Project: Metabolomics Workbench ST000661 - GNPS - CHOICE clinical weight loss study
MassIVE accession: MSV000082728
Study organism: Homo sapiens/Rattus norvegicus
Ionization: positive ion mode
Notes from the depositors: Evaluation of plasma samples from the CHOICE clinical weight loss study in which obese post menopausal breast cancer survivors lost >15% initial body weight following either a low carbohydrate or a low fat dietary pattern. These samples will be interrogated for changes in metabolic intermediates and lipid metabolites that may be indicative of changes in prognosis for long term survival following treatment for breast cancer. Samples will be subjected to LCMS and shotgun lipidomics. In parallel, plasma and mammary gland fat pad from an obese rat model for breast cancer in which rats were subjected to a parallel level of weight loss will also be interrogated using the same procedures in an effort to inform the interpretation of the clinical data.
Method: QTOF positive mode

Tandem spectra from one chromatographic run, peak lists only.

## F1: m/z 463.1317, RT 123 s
[149.0445, 0.10]
[207.0322, 0.37]
[223.0636, 0.67]
[266.9980, 0.17]
[281.0516, 1.00]
[297.0825, 0.41]
[355.0698, 0.31]
[371.1011, 0.29]
[445.1231, 0.08]
[463.1303, 0.08]

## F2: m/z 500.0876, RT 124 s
[135.0602, 0.03]
[197.0799, 0.04]
[326.9663, 0.31]
[388.9820, 1.00]
[405.0079, 0.04]
[405.0164, 0.11]
[465.0518, 0.17]
[500.0902, 0.09]

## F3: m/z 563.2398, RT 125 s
[195.0357, 0.04]
[232.9828, 0.05]
[353.0388, 0.03]
[355.0452, 0.04]
[369.2101, 0.51]
[371.0577, 0.04]
[487.0438, 0.07]
[503.0764, 0.42]
[503.1535, 0.06]
[563.2393, 1.00]

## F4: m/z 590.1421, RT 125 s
[135.0624, 0.30]
[326.9720, 0.21]
[384.9544, 0.13]
[388.9827, 0.29]
[396.0832, 0.21]
[400.9850, 0.25]
[477.0542, 1.00]
[539.0719, 0.18]
[555.1030, 0.21]
[590.1350, 0.29]

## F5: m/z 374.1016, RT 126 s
[73.0483, 0.19]
[74.0479, 0.11]
[265.0162, 0.09]
[268.0002, 0.20]
[268.9994, 0.26]
[269.9993, 0.34]
[281.0498, 0.14]
[284.0550, 0.12]
[358.0688, 1.00]
[374.1017, 0.47]

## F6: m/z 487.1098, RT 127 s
[135.0623, 0.08]
[207.0359, 0.12]
[232.9810, 0.15]
[324.9083, 0.21]
[324.9853, 0.34]
[341.0188, 1.00]
[359.0259, 0.14]
[409.0834, 0.13]
[427.0143, 0.81]
[445.0317, 0.10]

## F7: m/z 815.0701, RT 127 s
[324.9123, 0.05]
[427.0146, 0.52]
[445.0248, 0.06]
[603.0316, 1.00]
[621.0455, 0.87]
[621.0831, 0.05]
[797.0602, 0.56]
[797.1041, 0.03]
[815.0634, 0.31]

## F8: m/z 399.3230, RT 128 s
[59.0630, 0.11]
[199.0786, 0.13]
[256.9621, 0.06]
[299.1690, 0.19]
[338.9664, 0.18]
[339.0458, 0.14]
[363.3107, 0.10]
[381.1353, 0.12]
[381.3336, 0.10]
[399.3199, 1.00]

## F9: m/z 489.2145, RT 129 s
[147.0193, 0.09]
[321.0321, 0.17]
[341.0168, 0.07]
[343.0095, 0.09]
[377.0942, 0.64]
[385.1482, 0.18]
[398.1503, 0.16]
[429.0050, 0.10]
[433.1553, 0.26]
[489.2157, 1.00]

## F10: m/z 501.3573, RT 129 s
[195.0417, 0.05]
[326.9617, 0.05]
[327.9654, 0.02]
[345.2056, 0.04]
[388.0095, 0.03]
[388.9835, 0.08]
[389.9883, 0.23]
[406.0118, 0.08]
[466.0532, 0.16]
[501.3550, 1.00]

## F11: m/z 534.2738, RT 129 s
[324.9858, 0.32]
[433.1452, 0.43]
[433.1561, 0.40]
[471.0909, 0.87]
[474.2439, 0.49]
[499.1278, 1.00]
[516.1986, 0.71]
[516.3469, 0.31]
[517.2200, 0.31]
[534.2706, 0.81]

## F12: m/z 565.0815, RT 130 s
[116.9681, 0.02]
[195.0351, 0.21]
[310.9993, 0.04]
[329.0080, 0.12]
[353.0456, 0.04]
[371.0551, 1.00]
[565.0845, 0.08]

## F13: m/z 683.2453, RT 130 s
[232.9828, 0.04]
[324.9080, 0.11]
[427.0121, 1.00]
[445.0215, 0.10]
[683.2542, 0.80]

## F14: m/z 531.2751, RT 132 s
[148.8882, 0.03]
[232.9827, 0.26]
[233.9870, 0.09]
[250.9920, 0.03]
[471.2866, 0.04]
[472.2901, 0.22]
[489.2248, 0.12]
[490.2275, 1.00]
[508.2371, 0.04]
[531.2747, 0.07]

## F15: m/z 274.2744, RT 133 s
[130.9098, 0.07]
[133.1051, 0.10]
[161.1331, 0.05]
[175.1447, 0.14]
[257.1415, 0.07]
[274.2710, 1.00]

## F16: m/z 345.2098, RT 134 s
[59.0670, 0.06]
[146.8726, 0.01]
[182.8423, 0.03]
[250.9698, 0.03]
[286.9533, 0.03]
[295.1940, 0.08]
[301.0203, 0.02]
[328.0816, 0.03]
[345.2102, 1.00]

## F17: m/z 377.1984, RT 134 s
[295.1954, 1.00]
[313.2058, 0.10]
[336.2217, 0.06]
[377.2019, 0.02]

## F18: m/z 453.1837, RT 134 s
[217.0133, 0.12]
[259.0467, 0.03]
[259.0646, 0.19]
[295.1938, 0.24]
[295.2105, 0.05]
[313.2042, 0.06]
[319.1938, 0.26]
[393.2259, 0.08]
[393.2382, 0.08]
[453.1851, 1.00]

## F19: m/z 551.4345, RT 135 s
[59.0638, 0.03]
[195.0350, 0.03]
[232.9844, 0.05]
[295.1957, 1.00]
[313.2061, 0.12]
[431.1093, 0.08]
[491.2312, 0.15]
[491.2698, 0.03]
[510.1860, 0.11]
[551.4343, 0.61]

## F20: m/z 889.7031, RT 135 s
[633.4438, 0.03]
[769.4051, 0.03]
[829.3837, 0.03]
[829.6465, 1.00]
[845.6130, 0.17]
[847.6382, 0.04]
[847.6607, 0.19]
[848.6269, 0.15]
[848.6451, 0.08]
[889.7029, 0.17]

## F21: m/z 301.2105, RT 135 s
[62.0613, 0.11]
[81.0720, 0.02]
[129.0610, 0.03]
[132.9389, 0.08]
[180.9763, 0.07]
[200.0566, 0.04]
[283.2829, 0.22]
[284.2605, 0.03]
[284.2741, 0.04]
[301.2122, 1.00]

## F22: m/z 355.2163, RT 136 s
[81.0717, 0.07]
[95.0879, 0.05]
[245.2270, 0.15]
[263.2398, 0.25]
[266.9925, 0.05]
[295.1944, 1.00]
[296.1988, 0.22]
[313.2039, 0.11]
[337.2720, 0.17]
[355.2199, 0.10]

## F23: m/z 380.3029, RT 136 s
[116.9655, 0.13]
[149.0219, 0.26]
[195.0349, 0.17]
[250.0788, 0.13]
[256.9673, 0.16]
[279.2179, 1.00]
[297.2265, 0.17]
[297.2342, 0.19]
[339.2764, 0.26]
[380.2998, 0.19]

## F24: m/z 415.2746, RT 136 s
[266.9992, 0.04]
[295.1945, 1.00]
[301.1683, 0.05]
[303.0862, 0.12]
[313.2019, 0.13]
[313.2164, 0.05]
[355.0749, 0.17]
[355.2153, 0.11]
[355.2492, 0.06]
[373.2464, 0.05]

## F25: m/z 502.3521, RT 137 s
[195.0378, 0.03]
[329.0126, 0.09]
[361.2747, 0.05]
[441.2025, 0.08]
[458.3617, 0.12]
[458.3897, 0.05]
[459.2174, 0.02]
[474.1089, 0.02]
[500.7779, 0.04]
[502.3578, 1.00]

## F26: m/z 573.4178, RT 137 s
[116.9668, 0.08]
[195.0353, 1.00]
[250.9663, 0.04]
[314.9893, 0.05]
[453.1840, 0.60]
[513.1662, 0.08]
[513.2158, 0.08]
[513.2317, 0.06]
[553.2316, 0.02]

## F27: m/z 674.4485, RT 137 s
[184.0726, 0.06]
[195.0375, 0.27]
[196.0367, 0.06]
[401.2198, 0.06]
[469.3387, 0.07]
[614.1866, 0.20]
[616.1913, 0.35]
[633.1823, 0.08]
[638.1756, 0.03]
[674.4417, 1.00]

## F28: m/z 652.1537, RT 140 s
[135.0623, 0.14]
[197.0779, 0.17]
[326.9660, 0.07]
[388.9800, 0.16]
[400.9864, 0.07]
[463.0034, 0.09]
[539.0677, 1.00]
[601.0831, 0.04]
[617.1097, 0.05]
[652.1523, 0.20]

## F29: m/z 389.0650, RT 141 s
[116.9683, 0.33]
[134.9785, 0.05]
[152.9885, 0.02]
[195.0359, 1.00]
[371.0554, 0.16]
[389.0651, 0.05]

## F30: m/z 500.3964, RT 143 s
[159.0732, 0.16]
[176.0974, 0.06]
[307.2995, 0.22]
[321.2134, 0.46]
[325.3081, 1.00]
[388.9804, 0.38]
[399.1806, 0.19]
[441.3154, 0.20]
[441.9949, 0.10]
[442.0240, 0.07]

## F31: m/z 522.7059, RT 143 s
[104.1061, 0.15]
[124.9983, 0.14]
[184.0733, 1.00]
[459.2111, 0.04]
[460.2228, 0.16]
[500.8123, 0.12]
[504.3479, 0.29]
[506.3630, 0.41]

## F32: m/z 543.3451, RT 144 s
[104.1082, 0.11]
[341.3057, 0.06]
[447.2168, 0.02]
[458.3613, 0.06]
[459.2226, 0.04]
[502.3535, 0.03]
[506.2887, 0.03]
[506.3608, 0.14]
[513.8101, 0.05]
[543.3464, 1.00]

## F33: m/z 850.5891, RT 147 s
[465.2349, 0.08]
[487.2823, 0.09]
[518.2810, 0.02]
[546.3536, 0.37]
[568.3329, 0.05]
[747.4841, 0.03]
[791.4487, 0.03]
[819.8829, 0.02]
[844.5817, 0.02]
[850.5869, 1.00]

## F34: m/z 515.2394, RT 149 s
[59.0648, 0.02]
[146.8747, 0.04]
[148.8892, 0.04]
[148.8979, 0.02]
[232.9834, 0.22]
[250.9921, 0.04]
[321.2136, 0.05]
[355.0688, 0.03]
[403.9716, 0.05]
[515.2424, 1.00]

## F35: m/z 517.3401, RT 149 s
[116.9699, 0.18]
[195.0364, 0.89]
[235.0782, 1.00]
[323.2026, 0.40]
[371.2252, 0.43]
[434.2528, 0.12]
[457.1927, 0.47]
[457.3315, 0.24]
[459.2808, 0.36]
[499.2068, 0.37]

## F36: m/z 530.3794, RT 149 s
[104.1115, 0.02]
[161.0183, 0.03]
[266.9969, 0.05]
[268.0031, 0.04]
[291.2891, 0.02]
[341.3079, 0.04]
[356.0715, 0.12]
[471.3077, 0.41]
[514.1506, 0.03]
[530.3777, 1.00]

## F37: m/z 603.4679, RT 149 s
[321.2115, 1.00]
[339.2170, 0.05]
[339.2346, 0.03]
[377.2341, 0.02]
[478.0653, 0.03]
[487.2791, 0.08]
[490.0595, 0.17]
[542.2290, 0.06]
[543.3345, 0.03]
[603.4649, 0.64]

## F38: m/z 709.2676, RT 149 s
[232.9867, 0.05]
[321.2112, 0.03]
[324.9071, 0.11]
[427.0121, 1.00]
[445.0251, 0.09]
[515.3300, 0.02]
[528.0060, 0.03]
[674.1071, 0.03]
[674.1425, 0.03]
[709.2665, 0.84]

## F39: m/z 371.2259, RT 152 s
[116.9685, 0.32]
[184.8548, 0.04]
[195.0357, 0.58]
[266.9975, 0.03]
[268.9489, 0.07]
[310.9999, 0.10]
[329.0070, 0.18]
[353.0444, 0.05]
[355.0675, 0.06]
[371.2263, 1.00]

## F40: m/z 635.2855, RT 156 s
[163.0108, 0.08]
[336.0150, 0.08]
[337.0281, 0.55]
[393.0919, 0.41]
[413.0571, 0.04]
[469.1158, 0.20]
[469.1408, 0.14]
[525.1838, 1.00]
[579.1426, 0.55]
[581.2354, 0.45]

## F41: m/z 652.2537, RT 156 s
[197.0754, 0.14]
[384.9547, 0.13]
[388.9922, 0.21]
[400.9794, 0.28]
[462.9994, 0.16]
[539.0677, 0.14]
[581.2372, 0.17]
[601.0780, 0.69]
[637.3085, 1.00]
[643.3165, 0.19]

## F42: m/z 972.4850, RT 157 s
[525.1822, 0.03]
[581.2450, 0.19]
[637.3074, 1.00]
[654.3336, 0.28]
[972.4869, 0.15]

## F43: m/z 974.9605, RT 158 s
[525.1829, 0.04]
[581.2429, 0.22]
[637.3079, 1.00]
[638.3107, 0.12]
[639.3134, 0.10]
[640.3154, 0.06]
[654.3329, 0.14]
[656.3369, 0.02]
[659.2892, 0.71]
[974.9537, 0.78]

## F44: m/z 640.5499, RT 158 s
[338.0288, 0.04]
[339.0298, 0.06]
[394.0902, 0.04]
[395.0924, 0.05]
[396.0957, 0.03]
[472.1252, 0.04]
[527.1889, 0.16]
[528.1898, 0.27]
[583.2510, 0.28]
[584.2527, 1.00]

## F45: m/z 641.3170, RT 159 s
[338.0269, 0.04]
[339.0321, 0.06]
[340.0358, 0.03]
[525.1814, 0.30]
[528.1907, 0.09]
[529.1909, 0.08]
[581.2439, 0.67]
[584.2514, 0.20]
[585.2565, 0.40]
[641.3170, 1.00]

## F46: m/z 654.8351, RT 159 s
[337.0247, 0.05]
[393.0865, 0.05]
[469.1185, 0.03]
[525.1809, 0.14]
[581.2430, 0.50]
[582.2471, 0.08]
[637.3066, 1.00]
[638.3101, 0.25]

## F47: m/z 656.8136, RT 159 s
[525.1805, 0.06]
[526.1868, 0.05]
[527.1856, 0.07]
[581.2438, 0.30]
[582.2448, 0.07]
[583.2482, 0.30]
[637.3060, 0.61]
[639.3121, 1.00]
[654.3362, 0.07]
[656.8096, 0.09]

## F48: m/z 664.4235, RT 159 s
[184.0736, 0.39]
[400.9849, 0.12]
[462.9997, 0.07]
[474.9979, 0.08]
[539.0646, 0.06]
[551.0807, 0.15]
[581.2418, 0.08]
[629.1412, 0.07]
[659.2909, 0.06]
[664.4208, 1.00]

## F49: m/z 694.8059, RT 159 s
[469.1149, 0.10]
[525.1640, 0.06]
[525.1877, 0.05]
[579.5330, 1.00]
[581.2477, 0.31]
[637.3112, 0.64]
[656.2792, 0.15]
[659.4919, 0.06]
[686.2886, 0.15]
[694.8058, 0.45]

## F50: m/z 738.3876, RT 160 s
[102.0938, 0.10]
[102.1297, 0.03]
[469.1192, 0.02]
[525.1807, 0.03]
[581.2283, 0.05]
[581.2520, 0.09]
[637.3078, 0.44]
[637.3509, 0.03]
[678.1385, 0.02]
[738.3904, 1.00]

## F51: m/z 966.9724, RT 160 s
[393.0858, 0.15]
[581.2496, 0.05]
[637.3087, 1.00]
[638.3171, 0.20]
[659.2880, 0.45]
[660.2892, 0.20]
[948.6642, 0.24]
[958.4738, 0.30]
[966.9785, 0.68]

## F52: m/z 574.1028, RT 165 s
[135.0627, 0.03]
[384.9547, 0.36]
[388.9827, 0.03]
[400.9857, 0.43]
[402.9637, 0.04]
[463.0001, 1.00]
[479.0333, 0.45]
[539.0695, 0.16]
[557.0830, 0.02]
[574.1064, 0.11]

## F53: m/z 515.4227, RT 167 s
[59.0628, 0.19]
[325.9859, 0.32]
[341.0179, 0.22]
[342.0204, 1.00]
[404.0371, 0.68]
[420.0696, 0.33]
[455.1873, 0.17]
[455.3034, 0.23]
[497.3363, 0.17]
[515.4189, 0.75]

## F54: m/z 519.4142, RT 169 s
[59.0605, 0.15]
[59.0833, 0.08]
[167.0710, 0.13]
[195.0403, 0.53]
[217.0165, 0.22]
[313.2949, 0.26]
[325.2704, 1.00]
[341.0165, 0.18]
[460.2559, 0.32]
[519.4183, 0.41]

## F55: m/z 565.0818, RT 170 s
[116.9686, 0.03]
[195.0353, 0.25]
[268.9515, 0.03]
[310.9978, 0.05]
[329.0085, 0.13]
[353.0456, 0.03]
[371.0554, 1.00]
[565.0842, 0.09]

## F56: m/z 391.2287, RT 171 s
[116.9680, 0.15]
[121.0647, 0.08]
[149.0233, 0.21]
[195.0349, 0.29]
[196.0390, 0.15]
[197.0414, 0.18]
[257.1192, 0.08]
[269.1164, 0.13]
[373.0627, 0.07]
[391.2281, 1.00]

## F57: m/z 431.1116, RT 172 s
[116.9686, 0.21]
[134.9790, 0.05]
[195.0355, 0.67]
[237.0831, 1.00]
[415.0408, 0.03]
[431.1132, 0.12]

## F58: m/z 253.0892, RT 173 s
[59.0639, 0.45]
[88.9379, 0.02]
[114.9518, 0.03]
[116.9682, 0.77]
[134.9788, 0.07]
[152.9881, 0.02]
[195.0356, 1.00]
[253.0887, 0.10]

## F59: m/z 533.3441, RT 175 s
[222.0499, 0.05]
[235.0804, 0.06]
[266.9997, 0.11]
[275.1250, 0.15]
[319.1139, 0.14]
[355.0702, 0.47]
[357.0703, 0.05]
[425.1080, 0.04]
[515.1505, 0.10]
[533.3425, 1.00]

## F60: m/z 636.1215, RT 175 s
[384.9539, 0.21]
[441.9847, 0.09]
[446.9684, 0.27]
[463.0009, 0.52]
[525.0152, 1.00]
[541.0470, 0.60]
[576.0963, 0.21]
[601.0817, 0.12]
[618.0065, 0.10]
[636.1238, 0.18]
